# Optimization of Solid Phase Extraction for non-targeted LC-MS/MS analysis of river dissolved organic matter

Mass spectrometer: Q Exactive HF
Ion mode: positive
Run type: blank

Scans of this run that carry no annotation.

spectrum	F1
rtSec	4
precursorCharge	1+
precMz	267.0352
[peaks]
(55.019, 158)
(73.047, 944)
(91.058, 999)
(159.021, 68)
(194.997, 109)
(211.026, 55)
(213.031, 82)
(225.044, 75)
(227.022, 98)
(229.002, 351)
(240.947, 95)
(247.011, 78)
(249.006, 98)
(249.051, 156)
(250.970, 49)
(251.004, 67)
(252.983, 294)
(265.020, 131)
END

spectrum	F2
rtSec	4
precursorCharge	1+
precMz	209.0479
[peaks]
(55.019, 347)
(65.068, 63)
(73.047, 114)
(81.940, 67)
(91.057, 120)
(173.036, 463)
(191.047, 999)
(207.033, 84)
(209.047, 270)
END

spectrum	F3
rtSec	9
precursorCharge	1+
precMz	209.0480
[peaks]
(55.018, 328)
(91.058, 67)
(173.037, 385)
(191.047, 999)
(209.049, 238)
END

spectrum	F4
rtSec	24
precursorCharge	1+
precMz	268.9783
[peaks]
(52.837, 44)
(56.337, 36)
(60.560, 48)
(79.888, 53)
(80.417, 37)
(89.704, 40)
(166.742, 47)
(217.371, 300)
(268.978, 999)
END

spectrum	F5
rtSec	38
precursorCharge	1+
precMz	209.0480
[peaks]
(55.019, 281)
(107.085, 96)
(173.036, 177)
(185.928, 308)
(191.047, 901)
(203.938, 999)
END

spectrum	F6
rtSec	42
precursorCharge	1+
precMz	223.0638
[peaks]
(55.019, 319)
(63.917, 87)
(72.045, 79)
(74.873, 70)
(91.058, 128)
(149.095, 118)
(187.052, 363)
(205.062, 999)
(207.033, 146)
(209.012, 118)
(217.038, 517)
(217.065, 156)
(223.063, 466)
END

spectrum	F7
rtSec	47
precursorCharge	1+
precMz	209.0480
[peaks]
(55.019, 349)
(55.935, 287)
(128.951, 454)
(146.961, 329)
(173.036, 371)
(191.047, 999)
(203.938, 276)
END

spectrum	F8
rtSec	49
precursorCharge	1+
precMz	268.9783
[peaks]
(52.800, 51)
(53.415, 39)
(73.313, 41)
(94.028, 44)
(192.807, 43)
(224.304, 88)
(268.978, 999)
END

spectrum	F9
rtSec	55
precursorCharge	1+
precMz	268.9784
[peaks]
(52.070, 32)
(55.055, 33)
(218.978, 152)
(268.978, 999)
END

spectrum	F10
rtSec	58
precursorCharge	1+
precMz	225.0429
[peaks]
(65.901, 40)
(89.058, 39)
(214.150, 43)
(217.122, 322)
(225.043, 999)
END

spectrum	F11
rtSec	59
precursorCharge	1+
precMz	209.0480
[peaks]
(55.019, 367)
(81.110, 128)
(93.118, 125)
(173.036, 268)
(185.928, 347)
(191.047, 900)
(203.938, 999)
(209.047, 176)
END

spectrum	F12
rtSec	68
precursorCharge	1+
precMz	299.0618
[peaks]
(73.047, 60)
(88.003, 44)
(89.886, 40)
(161.848, 46)
(219.833, 140)
(267.000, 51)
(281.050, 80)
(283.030, 286)
(299.062, 999)
END

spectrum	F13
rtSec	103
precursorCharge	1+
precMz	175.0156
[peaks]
(55.019, 999)
(59.990, 21)
(83.050, 24)
(147.020, 65)
(175.015, 385)
END

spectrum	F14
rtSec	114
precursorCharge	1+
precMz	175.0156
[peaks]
(55.019, 999)
(147.020, 53)
(151.939, 33)
(153.109, 33)
(175.015, 326)
END

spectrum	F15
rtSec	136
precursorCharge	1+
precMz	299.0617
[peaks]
(102.061, 50)
(103.926, 61)
(177.161, 55)
(223.019, 110)
(281.053, 62)
(283.029, 177)
(299.061, 999)
END

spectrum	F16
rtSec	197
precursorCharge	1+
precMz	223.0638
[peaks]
(50.929, 168)
(187.051, 420)
(205.063, 999)
(207.034, 271)
(209.010, 300)
(223.064, 523)
END

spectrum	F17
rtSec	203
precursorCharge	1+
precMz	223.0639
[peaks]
(55.019, 296)
(187.052, 373)
(205.063, 999)
(209.011, 302)
(223.064, 491)
END

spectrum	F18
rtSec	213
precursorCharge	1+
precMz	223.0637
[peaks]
(102.973, 190)
(205.064, 999)
(209.012, 245)
(223.063, 302)
END

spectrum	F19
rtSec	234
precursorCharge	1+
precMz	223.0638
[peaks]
(55.019, 240)
(91.057, 267)
(155.926, 194)
(187.052, 325)
(205.063, 999)
(223.063, 330)
END

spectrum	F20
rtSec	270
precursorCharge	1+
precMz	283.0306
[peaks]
(138.164, 97)
(262.173, 93)
(267.000, 149)
(268.977, 999)
END

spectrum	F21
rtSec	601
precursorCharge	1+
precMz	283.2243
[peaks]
(57.070, 63)
(89.919, 53)
(95.086, 55)
(163.930, 46)
(166.123, 48)
(242.743, 44)
(268.978, 131)
(273.695, 47)
(283.224, 999)
END

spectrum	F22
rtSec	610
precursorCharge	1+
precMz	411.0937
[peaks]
(80.948, 231)
(90.977, 101)
(205.802, 70)
(216.922, 82)
(217.183, 265)
(217.208, 172)
(303.325, 101)
(327.708, 60)
(411.093, 999)
END

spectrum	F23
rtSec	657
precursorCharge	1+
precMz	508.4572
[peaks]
(57.071, 108)
(74.097, 999)
(97.005, 45)
(303.334, 66)
(306.962, 36)
END

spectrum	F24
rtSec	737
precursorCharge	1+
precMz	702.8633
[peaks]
(90.977, 828)
(158.964, 484)
(200.067, 48)
(226.951, 999)
(232.236, 46)
(303.337, 110)
(412.808, 50)
(506.789, 60)
(531.842, 50)
(565.457, 48)
END

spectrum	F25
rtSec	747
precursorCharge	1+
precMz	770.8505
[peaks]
(90.977, 592)
(100.907, 52)
(118.835, 49)
(149.933, 62)
(158.964, 503)
(226.951, 999)
(362.925, 67)
(635.357, 66)
(720.698, 53)
END

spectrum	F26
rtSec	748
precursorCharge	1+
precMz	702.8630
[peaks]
(55.965, 51)
(66.881, 41)
(90.977, 708)
(128.971, 45)
(158.964, 563)
(226.952, 999)
(303.336, 106)
(466.718, 42)
(615.146, 55)
END

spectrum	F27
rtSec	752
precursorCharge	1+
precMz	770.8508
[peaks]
(67.900, 49)
(73.884, 49)
(90.977, 535)
(158.964, 591)
(186.773, 47)
(226.952, 999)
(303.340, 108)
(362.926, 87)
END

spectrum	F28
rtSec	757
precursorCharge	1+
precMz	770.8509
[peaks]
(70.926, 40)
(90.977, 645)
(158.964, 580)
(226.951, 999)
(226.977, 77)
(303.320, 119)
(362.926, 110)
(453.467, 51)
END

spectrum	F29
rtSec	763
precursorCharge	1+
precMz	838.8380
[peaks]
(61.979, 59)
(90.977, 456)
(158.964, 446)
(164.820, 59)
(226.951, 999)
(303.329, 51)
(362.926, 122)
(528.319, 64)
(594.985, 60)
END

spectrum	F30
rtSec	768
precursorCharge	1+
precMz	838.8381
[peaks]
(90.977, 430)
(158.964, 497)
(173.820, 48)
(226.952, 999)
(250.948, 41)
(362.926, 177)
(426.048, 43)
(430.915, 60)
(781.301, 49)
END

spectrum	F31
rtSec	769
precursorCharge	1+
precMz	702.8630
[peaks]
(66.941, 31)
(80.972, 27)
(90.977, 688)
(94.926, 27)
(101.869, 28)
(158.964, 610)
(226.951, 999)
(362.928, 51)
END

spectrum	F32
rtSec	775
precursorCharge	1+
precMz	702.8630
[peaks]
(56.077, 24)
(79.967, 26)
(90.977, 737)
(121.086, 26)
(158.964, 671)
(226.951, 999)
(362.926, 58)
(672.853, 28)
END

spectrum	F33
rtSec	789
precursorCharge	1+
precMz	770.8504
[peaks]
(90.977, 745)
(114.064, 33)
(158.964, 673)
(201.098, 32)
(226.927, 61)
(226.951, 999)
(303.323, 94)
(326.202, 36)
(362.929, 70)
(414.769, 34)
(460.079, 33)
END

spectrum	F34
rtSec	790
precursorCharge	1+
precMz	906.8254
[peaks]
(90.977, 408)
(150.015, 42)
(158.964, 502)
(226.951, 999)
(294.940, 59)
(303.306, 55)
(303.340, 95)
(362.925, 271)
(430.912, 80)
(537.204, 44)
END

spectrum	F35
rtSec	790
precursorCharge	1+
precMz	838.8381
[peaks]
(90.977, 578)
(158.964, 496)
(226.952, 999)
(294.938, 72)
(362.926, 157)
(430.911, 38)
(503.797, 34)
(550.183, 35)
(744.380, 32)
END

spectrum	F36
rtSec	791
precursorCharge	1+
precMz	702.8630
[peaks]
(61.908, 21)
(77.018, 24)
(90.977, 689)
(158.964, 625)
(226.951, 999)
(294.939, 26)
(303.341, 43)
(362.927, 38)
(368.184, 21)
(386.829, 26)
END

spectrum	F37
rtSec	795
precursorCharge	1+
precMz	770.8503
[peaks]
(89.930, 27)
(90.977, 666)
(158.964, 528)
(216.040, 28)
(226.951, 999)
(294.939, 39)
(362.927, 59)
(544.277, 33)
(580.265, 28)
(629.228, 30)
END

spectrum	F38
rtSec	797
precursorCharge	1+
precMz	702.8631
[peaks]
(90.977, 698)
(158.964, 563)
(193.149, 20)
(226.951, 999)
(294.939, 29)
(362.926, 65)
(519.117, 23)
END

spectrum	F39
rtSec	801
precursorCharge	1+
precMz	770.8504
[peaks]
(90.977, 557)
(158.964, 497)
(226.951, 999)
(294.939, 26)
(303.324, 52)
(345.936, 22)
(362.925, 90)
(446.992, 23)
(535.543, 24)
(734.051, 21)
END

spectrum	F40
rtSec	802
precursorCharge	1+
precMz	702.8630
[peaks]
(90.977, 664)
(158.964, 540)
(191.076, 20)
(226.951, 999)
(226.977, 39)
(294.938, 23)
(303.310, 32)
(303.349, 46)
(341.232, 21)
(362.926, 51)
END

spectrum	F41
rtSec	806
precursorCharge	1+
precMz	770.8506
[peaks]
(90.977, 634)
(158.964, 550)
(187.141, 23)
(226.951, 999)
(294.939, 46)
(303.331, 63)
(346.255, 26)
(362.927, 110)
(521.012, 24)
(595.848, 26)
END

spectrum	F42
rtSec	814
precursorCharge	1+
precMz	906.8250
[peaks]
(68.090, 39)
(90.977, 341)
(158.964, 449)
(226.951, 999)
(294.938, 61)
(303.316, 81)
(362.926, 179)
(388.688, 44)
(430.912, 90)
END

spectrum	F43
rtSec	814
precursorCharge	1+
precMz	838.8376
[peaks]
(90.977, 501)
(91.029, 29)
(158.964, 587)
(179.006, 32)
(226.951, 999)
(362.926, 129)
(430.910, 50)
(797.542, 32)
END

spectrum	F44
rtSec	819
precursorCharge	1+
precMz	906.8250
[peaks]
(63.940, 47)
(90.977, 423)
(158.964, 513)
(226.928, 54)
(226.951, 999)
(231.788, 47)
(277.046, 48)
(294.938, 79)
(303.321, 85)
(362.926, 249)
(430.913, 124)
(503.602, 52)
(543.322, 49)
END

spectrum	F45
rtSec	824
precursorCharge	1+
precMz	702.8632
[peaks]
(79.883, 27)
(90.977, 756)
(158.964, 679)
(204.070, 29)
(226.951, 999)
(233.089, 29)
(294.938, 31)
(303.344, 67)
(362.925, 34)
(465.776, 27)
END

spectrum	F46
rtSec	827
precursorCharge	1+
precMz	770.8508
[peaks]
(66.958, 29)
(90.977, 576)
(110.922, 33)
(158.964, 626)
(226.951, 999)
(312.706, 30)
(313.241, 29)
(362.926, 96)
(463.327, 35)
END

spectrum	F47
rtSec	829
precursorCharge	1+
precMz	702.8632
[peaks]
(65.971, 22)
(90.977, 590)
(133.117, 23)
(158.964, 597)
(180.130, 25)
(187.053, 25)
(226.951, 999)
(294.941, 31)
(362.925, 30)
(485.564, 25)
(665.587, 30)
END

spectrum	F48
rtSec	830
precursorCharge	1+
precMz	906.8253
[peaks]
(77.061, 53)
(90.096, 40)
(90.977, 440)
(158.964, 424)
(179.107, 40)
(188.020, 43)
(226.951, 999)
(362.925, 268)
(430.909, 81)
(614.008, 42)
END

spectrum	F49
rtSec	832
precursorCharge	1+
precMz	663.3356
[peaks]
(61.910, 45)
(96.865, 48)
(183.003, 51)
(212.267, 48)
(222.072, 116)
(233.966, 52)
(390.879, 47)
(543.386, 209)
(663.336, 999)
END

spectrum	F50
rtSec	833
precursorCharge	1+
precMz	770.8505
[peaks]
(90.977, 586)
(158.964, 455)
(188.098, 25)
(226.951, 999)
(245.722, 29)
(268.289, 28)
(294.936, 36)
(303.314, 37)
(303.345, 36)
(350.964, 30)
(362.924, 88)
(758.601, 28)
END

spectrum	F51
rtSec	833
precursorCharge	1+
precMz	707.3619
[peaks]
(66.003, 31)
(144.895, 37)
(245.796, 32)
(303.323, 111)
(317.291, 37)
(587.414, 283)
(707.361, 999)
END

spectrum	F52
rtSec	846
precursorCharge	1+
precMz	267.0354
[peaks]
(73.047, 999)
(91.058, 925)
(107.906, 85)
(173.872, 78)
(227.021, 156)
(229.001, 334)
(249.053, 120)
(252.984, 333)
(265.019, 195)
(267.033, 195)
END

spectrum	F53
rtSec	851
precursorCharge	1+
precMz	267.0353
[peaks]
(73.047, 977)
(75.027, 60)
(91.058, 999)
(95.086, 46)
(211.027, 46)
(225.043, 58)
(227.022, 112)
(229.002, 338)
(247.013, 53)
(249.052, 58)
(250.963, 48)
(251.005, 75)
(252.984, 232)
(265.020, 179)
(267.035, 176)
END

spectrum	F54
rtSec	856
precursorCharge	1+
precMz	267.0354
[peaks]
(73.047, 990)
(91.058, 999)
(211.027, 76)
(223.860, 48)
(223.882, 61)
(225.043, 50)
(227.022, 89)
(229.001, 353)
(247.013, 45)
(249.052, 48)
(251.005, 53)
(252.983, 229)
(265.019, 240)
(267.035, 229)
END

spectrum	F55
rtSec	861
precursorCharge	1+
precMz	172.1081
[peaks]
(58.066, 236)
(59.061, 249)
(70.066, 395)
(72.081, 999)
(83.061, 314)
(84.081, 202)
(85.077, 238)
(89.071, 229)
(109.076, 334)
(111.092, 433)
(114.092, 209)
(116.071, 211)
(116.972, 284)
(127.087, 297)
(129.102, 300)
(155.082, 291)
(155.117, 263)
(172.111, 544)
END

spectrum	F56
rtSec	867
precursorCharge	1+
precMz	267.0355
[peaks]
(73.047, 927)
(75.027, 36)
(91.058, 999)
(114.073, 38)
(131.961, 40)
(188.108, 44)
(211.027, 59)
(225.042, 43)
(227.024, 94)
(229.001, 371)
(247.011, 65)
(249.053, 46)
(251.004, 51)
(252.984, 283)
(265.020, 169)
(267.034, 203)
END

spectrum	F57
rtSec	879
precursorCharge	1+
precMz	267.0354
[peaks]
(58.896, 37)
(73.047, 832)
(91.058, 999)
(169.914, 34)
(211.028, 69)
(220.970, 98)
(223.026, 38)
(225.043, 57)
(227.022, 124)
(229.001, 376)
(247.012, 41)
(248.989, 58)
(251.007, 45)
(252.984, 303)
(265.020, 168)
(267.034, 195)
END

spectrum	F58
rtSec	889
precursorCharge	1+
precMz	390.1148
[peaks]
(72.924, 46)
(148.970, 50)
(219.015, 53)
(269.015, 65)
(283.030, 999)
(283.066, 71)
(285.046, 576)
(301.037, 81)
(303.345, 64)
END

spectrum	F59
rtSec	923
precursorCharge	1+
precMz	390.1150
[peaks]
(52.076, 48)
(71.930, 50)
(106.071, 52)
(129.881, 51)
(283.030, 999)
(285.045, 588)
(301.040, 81)
(303.322, 65)
END

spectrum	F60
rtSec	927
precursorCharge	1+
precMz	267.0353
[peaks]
(73.047, 999)
(91.058, 960)
(150.896, 25)
(192.982, 34)
(211.027, 65)
(220.876, 54)
(225.042, 54)
(227.023, 123)
(229.002, 368)
(240.946, 43)
(247.013, 43)
(248.989, 37)
(250.969, 36)
(251.005, 69)
(252.983, 264)
(254.961, 25)
(265.019, 168)
(267.035, 210)
END

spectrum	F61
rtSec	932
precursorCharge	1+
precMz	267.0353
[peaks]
(73.047, 958)
(91.058, 999)
(210.991, 25)
(211.027, 51)
(222.761, 49)
(225.043, 64)
(227.023, 128)
(229.001, 384)
(240.947, 23)
(247.012, 63)
(248.991, 30)
(249.055, 25)
(250.969, 26)
(251.004, 72)
(252.983, 243)
(265.019, 195)
(265.048, 21)
(267.034, 187)
END

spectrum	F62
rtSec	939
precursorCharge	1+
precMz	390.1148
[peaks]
(130.003, 49)
(227.066, 55)
(267.001, 39)
(283.030, 999)
(285.046, 569)
(301.041, 112)
END

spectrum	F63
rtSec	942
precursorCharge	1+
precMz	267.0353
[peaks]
(73.047, 999)
(75.027, 33)
(77.042, 24)
(91.058, 998)
(114.074, 29)
(211.027, 42)
(225.043, 36)
(227.022, 129)
(229.001, 380)
(247.012, 77)
(248.990, 35)
(249.053, 34)
(250.966, 21)
(251.004, 77)
(251.976, 25)
(252.983, 248)
(265.020, 215)
(267.034, 195)
END

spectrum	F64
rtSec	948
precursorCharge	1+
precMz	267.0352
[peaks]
(61.011, 34)
(73.047, 971)
(75.027, 28)
(91.058, 999)
(211.028, 66)
(223.027, 35)
(225.043, 48)
(227.022, 155)
(229.001, 330)
(229.025, 29)
(240.947, 30)
(247.012, 77)
(250.973, 33)
(251.005, 72)
(252.983, 292)
(253.012, 28)
(265.019, 193)
(267.035, 214)
END

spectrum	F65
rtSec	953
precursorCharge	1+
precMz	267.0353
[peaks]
(61.012, 39)
(73.047, 974)
(77.043, 26)
(91.058, 999)
(192.983, 22)
(211.028, 41)
(225.043, 79)
(227.023, 138)
(229.001, 346)
(240.947, 47)
(247.013, 55)
(248.990, 49)
(250.972, 32)
(251.005, 82)
(251.978, 27)
(252.983, 284)
(265.020, 224)
(267.035, 193)
END

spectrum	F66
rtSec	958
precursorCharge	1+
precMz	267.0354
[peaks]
(61.011, 28)
(62.081, 24)
(73.047, 920)
(75.027, 26)
(91.058, 999)
(201.229, 23)
(211.028, 55)
(223.028, 28)
(225.044, 61)
(227.021, 123)
(229.002, 428)
(247.012, 68)
(248.990, 38)
(251.005, 59)
(252.953, 32)
(252.983, 298)
(265.019, 215)
(267.035, 209)
END
